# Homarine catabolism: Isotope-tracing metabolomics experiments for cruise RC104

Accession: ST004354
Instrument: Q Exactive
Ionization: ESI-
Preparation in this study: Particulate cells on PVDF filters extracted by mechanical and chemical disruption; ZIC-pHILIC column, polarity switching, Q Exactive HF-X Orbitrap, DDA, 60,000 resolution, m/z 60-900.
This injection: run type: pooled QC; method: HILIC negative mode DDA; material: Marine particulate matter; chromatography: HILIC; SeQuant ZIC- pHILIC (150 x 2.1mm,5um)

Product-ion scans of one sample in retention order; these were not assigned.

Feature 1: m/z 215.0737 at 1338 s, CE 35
m/z 65.9570 ; intensité 12 | 66.9649 ; intensité 21 | 143.9998 ; intensité 5 | 144.0081 ; intensité 6 | 147.0999 ; intensité 9 | 148.9610 ; intensité 42 | 149.1156 ; intensité 14 | 174.9405 ; intensité 10 | 192.9512 ; intensité 8 | 215.0737 ; intensité 100.

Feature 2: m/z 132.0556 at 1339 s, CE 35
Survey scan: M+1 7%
m/z 50.0024 ; intensité 3 | 64.0181 ; intensité 7 | 65.0133 ; intensité 15 | 67.0290 ; intensité 67 | 77.0133 ; intensité 3 | 81.0446 ; intensité 20 | 91.0290 ; intensité 100 | 105.0447 ; intensité 29 | 106.0399 ; intensité 3 | 132.0557 ; intensité 91.

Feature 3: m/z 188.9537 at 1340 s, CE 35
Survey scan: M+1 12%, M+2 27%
m/z 65.0133 ; intensité 5 | 74.9926 ; intensité 16 | 90.9702 ; intensité 5 | 106.0400 ; intensité 8 | 147.0667 ; intensité 8 | 148.0510 ; intensité 6 | 148.9610 ; intensité 100 | 162.0666 ; intensité 6 | 174.9404 ; intensité 8 | 188.9540 ; intensité 11.

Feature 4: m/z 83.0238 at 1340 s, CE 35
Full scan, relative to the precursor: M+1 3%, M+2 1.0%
m/z 65.0133 ; intensité 2 | 65.9973 ; intensité 1 | 68.0004 ; intensité 1 | 83.0239 ; intensité 100.

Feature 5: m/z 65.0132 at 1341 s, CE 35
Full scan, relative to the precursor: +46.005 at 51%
m/z 64.0055 ; intensité 2 | 65.0133 ; intensité 100.

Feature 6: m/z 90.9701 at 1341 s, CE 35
m/z 50.0024 ; intensité 17 | 59.9662 ; intensité 1 | 64.0181 ; intensité 3 | 65.0133 ; intensité 1 | 74.9896 ; intensité 11 | 90.9702 ; intensité 100.

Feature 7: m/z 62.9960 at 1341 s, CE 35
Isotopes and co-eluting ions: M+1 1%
m/z 62.9961 ; intensité 100.

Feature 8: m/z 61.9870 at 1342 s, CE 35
m/z 60.9920 ; intensité 1 | 61.9872 ; intensité 100 | 61.9953 ; intensité 49.

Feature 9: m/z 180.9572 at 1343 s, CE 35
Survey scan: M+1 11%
m/z 74.9926 ; intensité 100 | 82.0398 ; intensité 2 | 138.0665 ; intensité 2 | 140.9646 ; intensité 43 | 154.0401 ; intensité 4 | 158.9753 ; intensité 15 | 180.9575 ; intensité 4.

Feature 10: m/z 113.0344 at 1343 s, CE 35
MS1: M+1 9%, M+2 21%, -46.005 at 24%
m/z 58.0287 ; intensité 8 | 68.9946 ; intensité 100 | 69.0333 ; intensité 5 | 71.0239 ; intensité 33 | 72.0079 ; intensité 6 | 86.0235 ; intensité 9 | 96.0079 ; intensité 5 | 113.0345 ; intensité 55.

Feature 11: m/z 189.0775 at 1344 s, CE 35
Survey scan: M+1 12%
m/z 74.9926 ; intensité 14 | 90.9702 ; intensité 7 | 106.0400 ; intensité 7 | 120.0557 ; intensité 4 | 147.0668 ; intensité 7 | 148.0509 ; intensité 5 | 148.9610 ; intensité 100 | 162.0665 ; intensité 6 | 174.9406 ; intensité 10 | 189.0777 ; intensité 8.

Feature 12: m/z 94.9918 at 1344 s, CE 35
m/z 58.9707 ; intensité 2 | 68.0130 ; intensité 1 | 76.9688 ; intensité 47 | 94.9918 ; intensité 100.

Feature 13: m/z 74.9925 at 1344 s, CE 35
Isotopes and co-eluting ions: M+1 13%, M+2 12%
m/z 59.9660 ; intensité 1 | 74.9926 ; intensité 100.

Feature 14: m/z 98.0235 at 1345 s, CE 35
m/z 58.0703 ; intensité 1 | 65.9971 ; intensité 1 | 66.0085 ; intensité 4 | 70.0286 ; intensité 3 | 80.0130 ; intensité 3 | 80.0242 ; intensité 2 | 98.0236 ; intensité 100.

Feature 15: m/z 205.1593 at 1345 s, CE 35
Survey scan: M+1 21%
m/z 74.9927 ; intensité 3 | 76.9901 ; intensité 1 | 82.0397 ; intensité 1 | 136.0505 ; intensité 1 | 138.9135 ; intensité 2 | 148.9611 ; intensité 2 | 163.0621 ; intensité 1 | 164.9387 ; intensité 1 | 178.0614 ; intensité 2 | 205.1594 ; intensité 100.

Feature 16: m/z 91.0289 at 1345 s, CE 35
m/z 50.0024 ; intensité 24 | 59.9661 ; intensité 3 | 64.0181 ; intensité 5 | 65.0133 ; intensité 3 | 74.9896 ; intensité 28 | 91.0290 ; intensité 100.

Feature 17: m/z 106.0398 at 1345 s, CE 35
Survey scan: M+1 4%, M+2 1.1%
m/z 64.0181 ; intensité 12 | 65.0133 ; intensité 15 | 73.8976 ; intensité 1 | 79.0291 ; intensité 1 | 106.0399 ; intensité 100.

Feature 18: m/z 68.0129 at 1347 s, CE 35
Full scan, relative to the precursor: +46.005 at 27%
m/z 50.0024 ; intensité 38 | 65.9973 ; intensité 3 | 68.0130 ; intensité 100.

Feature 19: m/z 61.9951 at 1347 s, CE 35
m/z 60.9919 ; intensité 1 | 61.9872 ; intensité 100 | 61.9953 ; intensité 50.

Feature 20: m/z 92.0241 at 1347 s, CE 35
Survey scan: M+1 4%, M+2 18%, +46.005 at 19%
m/z 50.0024 ; intensité 7 | 51.0058 ; intensité 2 | 65.0133 ; intensité 100 | 92.0242 ; intensité 64.

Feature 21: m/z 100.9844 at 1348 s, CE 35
m/z 56.9947 ; intensité 38 | 57.0335 ; intensité 27 | 58.0286 ; intensité 100 | 60.9919 ; intensité 32 | 69.9916 ; intensité 9 | 74.9925 ; intensité 50 | 83.0240 ; intensité 9.

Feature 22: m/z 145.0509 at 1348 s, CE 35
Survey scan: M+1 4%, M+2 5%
m/z 64.0181 ; intensité 6 | 65.0133 ; intensité 6 | 77.0133 ; intensité 12 | 91.0289 ; intensité 2 | 92.0244 ; intensité 3 | 104.0243 ; intensité 4 | 105.0321 ; intensité 4 | 118.0400 ; intensité 100 | 119.0241 ; intensité 2 | 145.0511 ; intensité 47.

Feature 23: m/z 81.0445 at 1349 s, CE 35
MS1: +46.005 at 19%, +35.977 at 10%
m/z 64.0181 ; intensité 5 | 65.0133 ; intensité 16 | 75.1021 ; intensité 1 | 81.0446 ; intensité 100.

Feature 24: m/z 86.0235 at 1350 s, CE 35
m/z 62.9651 ; intensité 3 | 68.0130 ; intensité 5 | 72.0173 ; intensité 3 | 75.9363 ; intensité 2 | 76.0380 ; intensité 2 | 86.0236 ; intensité 100.

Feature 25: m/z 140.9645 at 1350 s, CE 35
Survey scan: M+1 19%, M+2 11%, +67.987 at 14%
m/z 63.9613 ; intensité 5 | 74.9926 ; intensité 100 | 99.0553 ; intensité 4 | 114.0087 ; intensité 3.

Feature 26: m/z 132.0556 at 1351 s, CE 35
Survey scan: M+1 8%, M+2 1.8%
m/z 50.0024 ; intensité 4 | 58.0286 ; intensité 3 | 64.0181 ; intensité 7 | 65.0133 ; intensité 14 | 67.0290 ; intensité 68 | 77.0134 ; intensité 4 | 81.0447 ; intensité 23 | 91.0290 ; intensité 98 | 105.0447 ; intensité 28 | 132.0557 ; intensité 100.

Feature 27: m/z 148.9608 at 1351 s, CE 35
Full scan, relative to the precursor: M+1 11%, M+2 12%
m/z 65.0133 ; intensité 2 | 65.9974 ; intensité 2 | 74.9926 ; intensité 59 | 75.9933 ; intensité 1 | 106.0398 ; intensité 7 | 107.0240 ; intensité 1 | 121.0508 ; intensité 2 | 122.0349 ; intensité 2 | 148.9610 ; intensité 100.

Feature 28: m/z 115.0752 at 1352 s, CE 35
m/z 59.0127 ; intensité 6 | 64.0182 ; intensité 5 | 65.0135 ; intensité 4 | 71.0128 ; intensité 8 | 71.0491 ; intensité 16 | 72.9560 ; intensité 4 | 73.0395 ; intensité 35 | 74.9926 ; intensité 38 | 89.0134 ; intensité 12 | 115.0754 ; intensité 100.

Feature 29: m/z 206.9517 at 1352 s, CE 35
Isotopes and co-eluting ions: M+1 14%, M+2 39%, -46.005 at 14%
m/z 74.9926 ; intensité 3 | 106.0396 ; intensité 1 | 126.9039 ; intensité 1 | 132.9834 ; intensité 6 | 140.9647 ; intensité 1 | 148.9614 ; intensité 1 | 158.9753 ; intensité 1 | 168.9602 ; intensité 1 | 188.9411 ; intensité 1 | 206.9520 ; intensité 100.

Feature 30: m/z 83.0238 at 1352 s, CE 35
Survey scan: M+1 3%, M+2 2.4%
m/z 65.0133 ; intensité 2 | 65.9973 ; intensité 1 | 68.0004 ; intensité 1 | 83.0239 ; intensité 100.

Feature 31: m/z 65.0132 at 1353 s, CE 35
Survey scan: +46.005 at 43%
m/z 64.0055 ; intensité 2 | 65.0133 ; intensité 100.

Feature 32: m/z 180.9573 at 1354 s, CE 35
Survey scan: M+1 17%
m/z 74.9926 ; intensité 100 | 75.9934 ; intensité 2 | 82.0399 ; intensité 3 | 140.9646 ; intensité 49 | 154.0403 ; intensité 2 | 158.9753 ; intensité 15 | 180.9574 ; intensité 5.

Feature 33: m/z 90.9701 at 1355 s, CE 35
m/z 50.0024 ; intensité 11 | 52.9182 ; intensité 1 | 59.9661 ; intensité 2 | 61.9042 ; intensité 1 | 64.0181 ; intensité 2 | 65.0134 ; intensité 2 | 67.0504 ; intensité 1 | 68.0597 ; intensité 1 | 74.9896 ; intensité 12 | 90.9702 ; intensité 100.

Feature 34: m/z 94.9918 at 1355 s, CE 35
m/z 58.9707 ; intensité 3 | 68.0130 ; intensité 1 | 76.9688 ; intensité 42 | 94.9918 ; intensité 100.

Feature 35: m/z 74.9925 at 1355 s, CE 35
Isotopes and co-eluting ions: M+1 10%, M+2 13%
m/z 59.9661 ; intensité 1 | 74.9926 ; intensité 100.

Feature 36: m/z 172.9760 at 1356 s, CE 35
m/z 65.0133 ; intensité 10 | 74.9926 ; intensité 25 | 90.9702 ; intensité 29 | 91.0290 ; intensité 7 | 119.0241 ; intensité 8 | 132.0557 ; intensité 12 | 132.9833 ; intensité 53 | 146.0351 ; intensité 16 | 154.9589 ; intensité 100 | 172.9762 ; intensité 43.

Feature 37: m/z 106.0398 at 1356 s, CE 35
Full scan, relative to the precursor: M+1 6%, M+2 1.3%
m/z 64.0181 ; intensité 11 | 65.0133 ; intensité 16 | 65.0562 ; intensité 1 | 79.0289 ; intensité 1 | 87.9240 ; intensité 1 | 106.0399 ; intensité 100.

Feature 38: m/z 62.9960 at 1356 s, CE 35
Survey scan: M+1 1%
m/z 60.9919 ; intensité 1 | 62.9961 ; intensité 100.

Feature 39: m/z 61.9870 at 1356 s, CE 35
m/z 60.9919 ; intensité 1 | 61.9872 ; intensité 100 | 61.9952 ; intensité 53.

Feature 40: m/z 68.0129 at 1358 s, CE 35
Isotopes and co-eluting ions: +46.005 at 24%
m/z 50.0024 ; intensité 37 | 65.9974 ; intensité 3 | 68.0130 ; intensité 100.

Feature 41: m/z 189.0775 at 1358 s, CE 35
m/z 74.9926 ; intensité 17 | 90.9702 ; intensité 7 | 106.0400 ; intensité 6 | 147.0667 ; intensité 5 | 148.0508 ; intensité 5 | 148.9610 ; intensité 100 | 149.9616 ; intensité 5 | 162.0667 ; intensité 5 | 174.9404 ; intensité 9 | 189.0774 ; intensité 7.

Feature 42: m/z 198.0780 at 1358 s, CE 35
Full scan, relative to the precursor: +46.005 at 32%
m/z 65.0133 ; intensité 28 | 74.9925 ; intensité 19 | 132.9834 ; intensité 29 | 144.0558 ; intensité 18 | 156.0560 ; intensité 26 | 157.0511 ; intensité 39 | 158.0589 ; intensité 18 | 171.0669 ; intensité 100 | 172.9762 ; intensité 37 | 198.0774 ; intensité 33.

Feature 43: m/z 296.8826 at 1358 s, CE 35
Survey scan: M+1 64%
m/z 74.9926 ; intensité 6 | 188.9540 ; intensité 6 | 190.9182 ; intensité 22 | 214.9334 ; intensité 17 | 230.9105 ; intensité 21 | 256.8907 ; intensité 100 | 256.9467 ; intensité 8 | 258.9240 ; intensité 10 | 283.8961 ; intensité 6 | 296.8815 ; intensité 30.

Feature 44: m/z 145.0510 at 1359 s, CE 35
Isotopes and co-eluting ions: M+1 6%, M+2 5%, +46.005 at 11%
m/z 64.0181 ; intensité 3 | 65.0133 ; intensité 6 | 77.0133 ; intensité 9 | 92.0241 ; intensité 2 | 104.0241 ; intensité 4 | 105.0320 ; intensité 4 | 118.0400 ; intensité 100 | 145.0511 ; intensité 44.

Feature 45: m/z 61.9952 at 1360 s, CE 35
m/z 60.9919 ; intensité 1 | 61.9872 ; intensité 100 | 61.9952 ; intensité 51.

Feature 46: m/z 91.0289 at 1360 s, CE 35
m/z 50.0024 ; intensité 23 | 59.9661 ; intensité 1 | 62.0891 ; intensité 1 | 64.0180 ; intensité 5 | 65.0134 ; intensité 2 | 70.0916 ; intensité 1 | 70.9601 ; intensité 1 | 74.9896 ; intensité 18 | 87.0118 ; intensité 1 | 91.0290 ; intensité 100.

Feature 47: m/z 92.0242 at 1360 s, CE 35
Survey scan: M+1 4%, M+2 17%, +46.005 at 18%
m/z 50.0024 ; intensité 6 | 65.0133 ; intensité 100 | 92.0242 ; intensité 63.

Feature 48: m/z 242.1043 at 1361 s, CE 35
m/z 65.0134 ; intensité 17 | 67.0552 ; intensité 15 | 74.9927 ; intensité 100 | 94.9919 ; intensité 28 | 106.0401 ; intensité 18 | 175.9744 ; intensité 30 | 215.9444 ; intensité 20 | 228.9053 ; intensité 44 | 228.9331 ; intensité 29 | 242.1041 ; intensité 25.

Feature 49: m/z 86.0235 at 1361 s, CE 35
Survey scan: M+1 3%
m/z 58.0286 ; intensité 3 | 59.0126 ; intensité 2 | 63.9515 ; intensité 2 | 66.9227 ; intensité 2 | 66.9305 ; intensité 2 | 68.0130 ; intensité 2 | 86.0235 ; intensité 100.

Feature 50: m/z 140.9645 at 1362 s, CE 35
m/z 63.9612 ; intensité 6 | 74.9926 ; intensité 100 | 75.9934 ; intensité 3 | 97.0395 ; intensité 2 | 99.0552 ; intensité 6 | 114.0087 ; intensité 4 | 140.9646 ; intensité 3.

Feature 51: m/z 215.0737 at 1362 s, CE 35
m/z 65.9571 ; intensité 11 | 66.9649 ; intensité 23 | 144.0081 ; intensité 6 | 147.1000 ; intensité 9 | 148.9610 ; intensité 41 | 149.1155 ; intensité 13 | 174.9406 ; intensité 10 | 188.9539 ; intensité 5 | 192.9512 ; intensité 9 | 215.0737 ; intensité 100.

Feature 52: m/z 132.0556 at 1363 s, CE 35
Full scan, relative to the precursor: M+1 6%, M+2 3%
m/z 50.0024 ; intensité 4 | 64.0181 ; intensité 7 | 65.0133 ; intensité 17 | 67.0290 ; intensité 67 | 77.0133 ; intensité 4 | 81.0446 ; intensité 19 | 90.0337 ; intensité 3 | 91.0290 ; intensité 100 | 105.0446 ; intensité 29 | 132.0557 ; intensité 96.

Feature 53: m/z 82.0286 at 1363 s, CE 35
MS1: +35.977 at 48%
m/z 55.0178 ; intensité 1 | 64.0181 ; intensité 6 | 65.9974 ; intensité 10 | 66.0085 ; intensité 5 | 66.9513 ; intensité 1 | 75.8839 ; intensité 1 | 82.0287 ; intensité 100.

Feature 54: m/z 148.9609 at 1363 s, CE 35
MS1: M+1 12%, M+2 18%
m/z 65.0133 ; intensité 2 | 65.9974 ; intensité 2 | 74.9926 ; intensité 57 | 75.9934 ; intensité 1 | 106.0400 ; intensité 8 | 107.0239 ; intensité 2 | 121.0509 ; intensité 2 | 122.0236 ; intensité 1 | 122.0349 ; intensité 2 | 148.9610 ; intensité 100.

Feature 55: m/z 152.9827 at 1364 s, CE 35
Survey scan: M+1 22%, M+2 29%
m/z 65.9973 ; intensité 1 | 74.9926 ; intensité 2 | 78.9578 ; intensité 5 | 81.0446 ; intensité 1 | 82.0286 ; intensité 2 | 94.9918 ; intensité 2 | 111.0190 ; intensité 1 | 111.0552 ; intensité 1 | 134.9721 ; intensité 1 | 152.9827 ; intensité 100.

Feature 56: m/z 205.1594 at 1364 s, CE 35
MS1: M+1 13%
m/z 56.9946 ; intensité 1 | 65.9972 ; intensité 1 | 74.9926 ; intensité 3 | 76.9901 ; intensité 1 | 90.9701 ; intensité 1 | 109.0395 ; intensité 1 | 148.9610 ; intensité 2 | 164.9386 ; intensité 1 | 178.0615 ; intensité 2 | 205.1593 ; intensité 100.

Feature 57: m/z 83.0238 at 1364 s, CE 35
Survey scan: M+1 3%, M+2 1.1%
m/z 65.0133 ; intensité 1 | 65.9974 ; intensité 1 | 83.0239 ; intensité 100.

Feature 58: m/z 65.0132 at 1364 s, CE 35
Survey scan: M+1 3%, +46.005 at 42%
m/z 64.0055 ; intensité 2 | 65.0133 ; intensité 100.

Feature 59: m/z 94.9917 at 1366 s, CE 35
m/z 58.9707 ; intensité 3 | 68.0131 ; intensité 1 | 76.9689 ; intensité 36 | 94.9919 ; intensité 100.

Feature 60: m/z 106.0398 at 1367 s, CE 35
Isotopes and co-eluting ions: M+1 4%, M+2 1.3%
m/z 64.0181 ; intensité 11 | 65.0133 ; intensité 18 | 106.0399 ; intensité 100.

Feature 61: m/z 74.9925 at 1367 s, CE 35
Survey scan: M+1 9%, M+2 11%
m/z 59.9661 ; intensité 1 | 74.9926 ; intensité 100.

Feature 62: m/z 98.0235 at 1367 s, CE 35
m/z 66.0085 ; intensité 4 | 68.0131 ; intensité 1 | 68.0243 ; intensité 2 | 70.0286 ; intensité 4 | 79.0892 ; intensité 1 | 80.0130 ; intensité 4 | 80.0242 ; intensité 4 | 88.1191 ; intensité 1 | 98.0236 ; intensité 100.

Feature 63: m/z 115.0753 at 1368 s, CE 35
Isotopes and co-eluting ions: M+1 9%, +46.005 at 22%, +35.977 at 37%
m/z 59.0127 ; intensité 7 | 59.0724 ; intensité 3 | 71.0126 ; intensité 7 | 71.0490 ; intensité 17 | 73.0395 ; intensité 35 | 74.0025 ; intensité 4 | 74.9926 ; intensité 35 | 88.0182 ; intensité 5 | 89.0133 ; intensité 12 | 115.0753 ; intensité 100.

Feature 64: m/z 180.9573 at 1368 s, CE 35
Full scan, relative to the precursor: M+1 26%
m/z 74.9926 ; intensité 100 | 75.9935 ; intensité 2 | 82.0398 ; intensité 4 | 140.9646 ; intensité 41 | 154.0402 ; intensité 4 | 158.9753 ; intensité 19 | 180.9572 ; intensité 5.

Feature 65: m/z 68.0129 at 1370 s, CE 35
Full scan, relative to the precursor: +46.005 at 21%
m/z 50.0024 ; intensité 37 | 65.9974 ; intensité 3 | 68.0130 ; intensité 100.

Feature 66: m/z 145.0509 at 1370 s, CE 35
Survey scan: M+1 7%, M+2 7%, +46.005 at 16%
m/z 64.0181 ; intensité 6 | 65.0134 ; intensité 5 | 77.0133 ; intensité 13 | 100.9248 ; intensité 5 | 104.0244 ; intensité 6 | 105.0322 ; intensité 3 | 105.0448 ; intensité 2 | 118.0399 ; intensité 100 | 119.0241 ; intensité 4 | 145.0511 ; intensité 44.

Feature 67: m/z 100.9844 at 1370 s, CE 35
m/z 56.9946 ; intensité 34 | 57.0334 ; intensité 25 | 58.0287 ; intensité 100 | 60.9919 ; intensité 21 | 74.0206 ; intensité 8 | 74.9926 ; intensité 35 | 75.9734 ; intensité 8 | 82.9718 ; intensité 8 | 90.9822 ; intensité 8.

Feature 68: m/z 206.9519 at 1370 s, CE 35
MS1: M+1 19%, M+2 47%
m/z 74.9926 ; intensité 3 | 109.0394 ; intensité 1 | 121.0397 ; intensité 1 | 132.9834 ; intensité 7 | 136.0505 ; intensité 1 | 140.9644 ; intensité 1 | 148.0509 ; intensité 1 | 168.9604 ; intensité 1 | 206.9520 ; intensité 100.

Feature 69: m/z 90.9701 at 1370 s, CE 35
m/z 50.0024 ; intensité 9 | 59.9660 ; intensité 1 | 64.0180 ; intensité 2 | 65.0133 ; intensité 1 | 69.9934 ; intensité 1 | 74.9896 ; intensité 13 | 90.9702 ; intensité 100.

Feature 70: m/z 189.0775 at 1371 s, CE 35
m/z 65.0133 ; intensité 7 | 74.9926 ; intensité 15 | 90.9702 ; intensité 6 | 106.0399 ; intensité 9 | 147.0665 ; intensité 8 | 148.0508 ; intensité 9 | 148.9610 ; intensité 100 | 162.0667 ; intensité 8 | 174.9402 ; intensité 8 | 189.0777 ; intensité 10.

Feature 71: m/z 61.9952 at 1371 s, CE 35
m/z 60.9919 ; intensité 1 | 61.9872 ; intensité 100 | 61.9952 ; intensité 53.

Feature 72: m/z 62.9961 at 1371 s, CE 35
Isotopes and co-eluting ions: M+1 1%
m/z 60.9919 ; intensité 1 | 62.9962 ; intensité 100.

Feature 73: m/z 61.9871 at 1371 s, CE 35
m/z 60.9920 ; intensité 1 | 61.9872 ; intensité 100 | 61.9952 ; intensité 50.

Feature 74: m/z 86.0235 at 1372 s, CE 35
m/z 57.9923 ; intensité 2 | 59.0127 ; intensité 2 | 67.9438 ; intensité 2 | 68.0130 ; intensité 3 | 86.0236 ; intensité 100.

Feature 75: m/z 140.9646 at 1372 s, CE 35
m/z 63.9613 ; intensité 7 | 74.9926 ; intensité 100 | 97.0396 ; intensité 2 | 98.0236 ; intensité 2 | 99.0552 ; intensité 5 | 111.0190 ; intensité 2 | 114.0087 ; intensité 4.

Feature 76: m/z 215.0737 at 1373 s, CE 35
m/z 65.9570 ; intensité 10 | 66.9649 ; intensité 21 | 144.0000 ; intensité 5 | 144.0079 ; intensité 5 | 147.0999 ; intensité 10 | 148.9610 ; intensité 37 | 149.1156 ; intensité 13 | 174.9405 ; intensité 9 | 192.9512 ; intensité 6 | 215.0738 ; intensité 100.

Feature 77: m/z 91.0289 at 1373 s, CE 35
m/z 50.0024 ; intensité 20 | 59.9662 ; intensité 3 | 64.0055 ; intensité 1 | 64.0181 ; intensité 5 | 65.0134 ; intensité 2 | 65.9729 ; intensité 1 | 74.9896 ; intensité 22 | 91.0290 ; intensité 100.

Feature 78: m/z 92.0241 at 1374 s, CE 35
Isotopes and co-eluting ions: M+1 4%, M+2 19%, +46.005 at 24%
m/z 50.0024 ; intensité 6 | 65.0133 ; intensité 100 | 92.0242 ; intensité 62.

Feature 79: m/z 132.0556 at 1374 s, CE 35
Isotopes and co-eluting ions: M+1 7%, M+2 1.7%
m/z 50.0024 ; intensité 3 | 64.0182 ; intensité 9 | 65.0133 ; intensité 17 | 67.0290 ; intensité 69 | 77.0133 ; intensité 5 | 81.0446 ; intensité 19 | 90.0166 ; intensité 2 | 91.0290 ; intensité 100 | 105.0447 ; intensité 31 | 132.0558 ; intensité 87.

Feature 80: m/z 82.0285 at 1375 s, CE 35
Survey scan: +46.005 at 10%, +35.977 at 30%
m/z 55.0177 ; intensité 1 | 64.0181 ; intensité 5 | 65.9974 ; intensité 9 | 66.0086 ; intensité 4 | 82.0287 ; intensité 100.

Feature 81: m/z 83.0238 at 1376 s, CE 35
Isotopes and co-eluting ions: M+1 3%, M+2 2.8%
m/z 65.0134 ; intensité 2 | 65.9975 ; intensité 1 | 68.0005 ; intensité 1 | 83.0239 ; intensité 100.

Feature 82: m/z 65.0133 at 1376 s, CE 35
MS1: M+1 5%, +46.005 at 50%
m/z 64.0055 ; intensité 2 | 65.0133 ; intensité 100.

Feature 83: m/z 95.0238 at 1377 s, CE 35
m/z 58.9707 ; intensité 7 | 68.0129 ; intensité 6 | 76.9688 ; intensité 100 | 95.0239 ; intensité 9.

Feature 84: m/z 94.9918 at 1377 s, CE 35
m/z 58.9707 ; intensité 3 | 68.0129 ; intensité 1 | 76.9688 ; intensité 31 | 94.9918 ; intensité 100.

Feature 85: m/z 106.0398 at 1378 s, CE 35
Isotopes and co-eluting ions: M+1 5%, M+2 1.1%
m/z 64.0180 ; intensité 9 | 65.0133 ; intensité 16 | 79.0289 ; intensité 1 | 102.9222 ; intensité 1 | 106.0399 ; intensité 100.

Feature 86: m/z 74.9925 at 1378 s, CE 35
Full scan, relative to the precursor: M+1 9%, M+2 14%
m/z 59.9661 ; intensité 1 | 72.9919 ; intensité 1 | 74.9926 ; intensité 100.

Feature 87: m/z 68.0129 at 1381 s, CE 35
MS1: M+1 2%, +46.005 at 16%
m/z 50.0024 ; intensité 27 | 65.9973 ; intensité 3 | 68.0130 ; intensité 100.

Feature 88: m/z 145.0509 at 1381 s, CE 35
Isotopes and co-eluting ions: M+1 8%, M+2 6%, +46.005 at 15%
m/z 64.0181 ; intensité 5 | 65.0133 ; intensité 8 | 77.0134 ; intensité 13 | 91.0290 ; intensité 5 | 100.9251 ; intensité 3 | 104.0244 ; intensité 6 | 105.0321 ; intensité 4 | 118.0401 ; intensité 100 | 119.0241 ; intensité 4 | 145.0512 ; intensité 53.

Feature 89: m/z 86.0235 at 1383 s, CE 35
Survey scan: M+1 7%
m/z 57.9923 ; intensité 3 | 58.0286 ; intensité 3 | 59.0127 ; intensité 2 | 68.0130 ; intensité 3 | 75.8875 ; intensité 2 | 86.0236 ; intensité 100.

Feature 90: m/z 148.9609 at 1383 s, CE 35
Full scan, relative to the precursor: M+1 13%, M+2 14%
m/z 65.0133 ; intensité 3 | 65.9974 ; intensité 4 | 74.9926 ; intensité 58 | 75.9933 ; intensité 2 | 106.0399 ; intensité 9 | 107.0239 ; intensité 2 | 121.0509 ; intensité 2 | 122.0237 ; intensité 2 | 122.0349 ; intensité 3 | 148.9610 ; intensité 100.

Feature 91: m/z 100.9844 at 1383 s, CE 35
m/z 50.0020 ; intensité 7 | 56.9946 ; intensité 41 | 57.0335 ; intensité 15 | 58.0286 ; intensité 100 | 59.0321 ; intensité 8 | 60.9920 ; intensité 20 | 74.9927 ; intensité 37 | 76.0050 ; intensité 10.

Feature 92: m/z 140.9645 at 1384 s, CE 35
m/z 63.9612 ; intensité 5 | 74.9926 ; intensité 100 | 98.0236 ; intensité 2 | 99.0188 ; intensité 2 | 99.0552 ; intensité 6 | 111.0188 ; intensité 3 | 114.0085 ; intensité 5.

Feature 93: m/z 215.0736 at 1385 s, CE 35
m/z 65.9570 ; intensité 10 | 66.9648 ; intensité 21 | 143.9997 ; intensité 5 | 144.0081 ; intensité 6 | 147.0998 ; intensité 8 | 148.9609 ; intensité 38 | 149.1156 ; intensité 13 | 174.9405 ; intensité 8 | 192.9511 ; intensité 8 | 215.0737 ; intensité 100.

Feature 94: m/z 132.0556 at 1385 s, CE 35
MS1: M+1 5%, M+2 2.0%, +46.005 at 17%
m/z 50.0024 ; intensité 4 | 64.0181 ; intensité 8 | 65.0133 ; intensité 13 | 67.0290 ; intensité 68 | 77.0132 ; intensité 4 | 81.0446 ; intensité 18 | 90.0337 ; intensité 4 | 91.0290 ; intensité 100 | 105.0446 ; intensité 31 | 132.0557 ; intensité 81.

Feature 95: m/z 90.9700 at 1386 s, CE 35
m/z 50.0024 ; intensité 12 | 59.9661 ; intensité 1 | 64.0181 ; intensité 2 | 65.0134 ; intensité 1 | 66.8898 ; intensité 1 | 73.0714 ; intensité 1 | 74.9896 ; intensité 11 | 87.9730 ; intensité 1 | 90.9702 ; intensité 100.

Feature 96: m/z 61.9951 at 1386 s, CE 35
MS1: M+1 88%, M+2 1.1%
m/z 60.9919 ; intensité 1 | 61.9872 ; intensité 100 | 61.9953 ; intensité 61.

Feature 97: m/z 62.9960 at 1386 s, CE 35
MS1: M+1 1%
m/z 60.9919 ; intensité 1 | 62.9962 ; intensité 100.

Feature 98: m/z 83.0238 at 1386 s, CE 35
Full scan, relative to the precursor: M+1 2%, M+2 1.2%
m/z 65.0133 ; intensité 2 | 65.9973 ; intensité 1 | 68.0004 ; intensité 1 | 83.0238 ; intensité 100.

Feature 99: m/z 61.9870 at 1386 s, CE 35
m/z 60.9919 ; intensité 1 | 61.9872 ; intensité 100 | 61.9952 ; intensité 58.

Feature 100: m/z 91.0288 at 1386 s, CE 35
m/z 50.0024 ; intensité 25 | 58.0638 ; intensité 1 | 64.0180 ; intensité 4 | 65.0132 ; intensité 2 | 74.9896 ; intensité 16 | 91.0289 ; intensité 100.
